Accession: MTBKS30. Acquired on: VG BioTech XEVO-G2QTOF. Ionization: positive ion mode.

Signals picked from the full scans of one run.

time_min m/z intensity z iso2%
10.96 139.112 1.6e2 - -
10.96 241.161 1.6e2 - -
10.98 255.231 5.0e2 - -
10.98 371.254 3.7e2 - -
10.98 658.515 2.7e2 - -
10.98 136.018 2.5e2 - -
10.98 333.296 2.2e2 - -
10.98 635.394 1.8e2 - -
10.98 265.259 1.7e2 - -
10.98 443.218 1.3e2 - -
10.98 391.274 1.3e2 - -
10.99 254.153 3.1e2 - -
10.99 669.288 2.9e2 - -
10.99 503.347 2.5e2 - -
10.99 371.262 2.5e2 - -
10.99 179.070 2.5e2 - -
10.99 251.186 1.8e2 - -
10.99 655.283 1.8e2 - -
10.99 158.154 1.6e2 - -
10.99 511.266 1.5e2 - -
10.99 213.185 1.2e2 - -
11.01 339.341 4.7e2 - -
11.01 153.136 2.7e2 - -
11.01 177.054 1.4e2 - -
11.02 778.256 5.4e2 - -
11.06 356.350 4.0e2 - -
11.06 354.415 2.6e2 - -
11.06 611.333 2.5e2 - -
11.06 207.160 2.3e2 - -
11.07 146.980 5.4e2 - -
11.07 207.154 3.9e2 - -
11.07 626.285 3.5e2 - -
11.07 236.141 1.9e2 - -
11.09 202.185 1.5e2 - -
11.11 191.960 1.8e2 - -
11.12 200.165 4.5e2 - -
11.12 187.128 1.9e2 - -
11.12 102.091 1.4e2 - -
11.12 399.197 1.3e2 - -
11.12 102.069 1.3e2 - -
11.14 200.163 3.6e2 - -
11.14 170.096 2.2e2 - -
11.14 349.179 2.0e2 - -
11.14 184.986 1.7e2 - -
11.14 233.075 1.5e2 - -
11.14 309.209 1.3e2 - -
11.16 251.187 1.6e2 - -
11.19 591.259 4.8e2 - -
11.19 227.182 1.7e2 - -
11.19 242.288 1.4e2 - -
11.21 565.153 2.0e2 - -
11.21 182.189 1.6e2 - -
11.22 171.149 5.3e2 - -
11.22 335.194 2.3e2 - -
11.22 496.421 2.2e2 - -
11.22 605.396 1.8e2 - -
11.22 279.103 1.5e2 - -
11.23 235.180 4.4e2 - -
11.23 281.250 3.6e2 - -
11.23 351.191 1.6e2 - -
11.25 181.122 2.8e2 - -
11.25 517.351 2.4e2 - -
11.25 561.371 2.0e2 - -
11.25 143.126 1.9e2 - -
11.25 184.134 1.8e2 - -
11.25 136.021 1.7e2 - -
11.25 473.318 1.6e2 - -
11.25 737.472 1.4e2 - -
11.25 103.954 1.3e2 - -
11.25 140.104 1.3e2 - -
11.26 589.236 2.4e2 - -
11.26 737.495 1.5e2 - -
11.27 365.164 2.2e2 - -
11.27 793.249 1.3e2 - -
11.28 207.156 3.0e2 - -
11.28 236.143 2.0e2 - -
11.28 184.982 1.7e2 - -
11.28 284.336 1.6e2 - -
11.28 70.064 1.3e2 - -
11.29 381.163 1.4e2 - -
11.29 337.214 1.2e2 - -
11.33 182.984 4.4e2 - -
11.33 289.142 4.0e2 - -
11.33 231.099 2.2e2 - -
11.33 149.027 1.7e2 - -
11.33 363.151 1.4e2 - -
11.33 182.993 1.4e2 - -
11.35 146.977 3.7e2 - -
11.35 335.200 3.4e2 - -
11.35 391.277 2.1e2 - -
11.35 236.965 1.6e2 - -
11.35 399.188 1.5e2 - -
11.35 241.157 1.4e2 - -
11.35 130.123 1.4e2 - -
11.35 425.157 1.3e2 - -
11.35 409.162 1.3e2 - -
11.36 349.177 2.7e2 - -
11.36 198.149 2.5e2 - -
11.36 525.225 2.5e2 - -
11.36 235.168 1.7e2 - -
11.37 565.146 5.3e2 - -
11.37 130.159 4.4e2 - -
11.37 367.183 3.0e2 - -
11.37 140.107 2.0e2 - -
11.37 413.177 1.9e2 - -
11.37 242.288 1.8e2 - -
11.37 459.305 1.7e2 - -
11.38 251.184 2.5e2 - -
11.38 279.098 2.3e2 - -
11.38 129.065 1.9e2 - -
11.39 207.158 2.6e2 - -
11.39 365.177 1.5e2 - -
11.41 623.292 3.9e2 - -
11.41 242.282 2.1e2 - -
11.45 226.172 4.4e2 - -
11.45 254.151 2.2e2 - -
11.45 184.129 1.8e2 - -
11.45 251.188 1.6e2 - -
11.45 631.114 1.5e2 - -
11.45 365.152 1.3e2 - -
11.46 335.192 3.3e2 - -
11.46 200.165 2.2e2 - -
11.46 363.158 1.3e2 - -
11.48 653.297 4.9e2 - -
11.48 282.294 2.6e2 - -
11.48 198.145 1.7e2 - -
11.48 115.086 1.4e2 - -
11.48 246.117 1.3e2 - -
11.49 534.316 4.4e2 - -
11.49 182.186 1.8e2 - -
11.49 987.633 1.3e2 - -
11.51 431.244 5.5e2 - -
11.51 167.034 4.9e2 - -
11.51 468.268 2.3e2 - -
11.51 986.609 1.6e2 - -
11.52 479.824 5.1e2 1 -
11.52 501.841 4.8e2 - -
11.52 354.409 4.2e2 - -
11.52 279.160 3.4e2 - -
11.52 491.293 2.9e2 - -
11.52 513.317 2.4e2 - -
11.52 523.852 2.3e2 - -
11.52 351.196 2.2e2 - -
11.52 284.332 2.0e2 - -
11.52 290.145 1.5e2 - -
11.52 236.967 1.4e2 - -
11.54 985.672 3.9e2 - -
11.54 788.610 3.8e2 1 -
11.54 943.615 3.4e2 - -
11.54 942.600 3.3e2 - -
11.54 409.272 3.1e2 - -
11.54 534.826 2.2e2 - -
11.54 236.139 2.1e2 - -
11.54 876.670 2.0e2 - -
11.54 832.621 1.8e2 - -
11.54 921.699 1.7e2 - -
11.54 1030.670 1.7e2 - -
11.54 319.115 1.2e2 - -
11.55 744.589 3.5e2 - -
11.55 479.815 2.0e2 - -
11.55 409.164 1.7e2 - -
11.55 920.684 1.5e2 - -
11.55 631.121 1.2e2 - -
11.59 612.511 4.9e2 1 -
11.59 130.156 3.6e2 - -
11.59 468.280 3.4e2 - -
11.59 832.649 2.8e2 - -
11.59 207.161 2.5e2 - -
11.59 236.142 2.2e2 - -
11.60 700.557 5.5e2 - -
11.60 744.574 4.2e2 - -
11.60 656.527 3.9e2 - -
11.60 365.167 3.1e2 - -
11.60 546.370 2.3e2 - -
11.60 503.331 2.1e2 - -
11.60 170.093 1.9e2 - -
11.60 508.453 1.8e2 - -
11.60 436.398 1.8e2 - -
11.60 767.543 1.7e2 - -
11.60 705.462 1.6e2 - -
11.60 501.839 1.6e2 - -
11.62 502.361 4.9e2 - -
11.62 590.399 4.4e2 - -
11.62 383.184 1.7e2 - -
11.62 608.300 1.5e2 - -
11.64 612.502 3.6e2 1 -
11.64 202.181 2.4e2 - -
11.64 480.333 1.6e2 - -
11.64 355.406 1.5e2 - -
11.64 142.099 1.5e2 - -
11.64 251.184 1.2e2 - -
11.65 677.476 4.6e2 - -
11.65 941.639 3.9e2 - -
11.65 942.621 3.6e2 - -
11.65 235.183 2.2e2 - -
11.66 158.115 4.6e2 - -
11.66 811.537 2.0e2 - -
11.66 363.153 1.9e2 - -
11.66 722.519 1.7e2 - -
11.66 236.963 1.7e2 - -
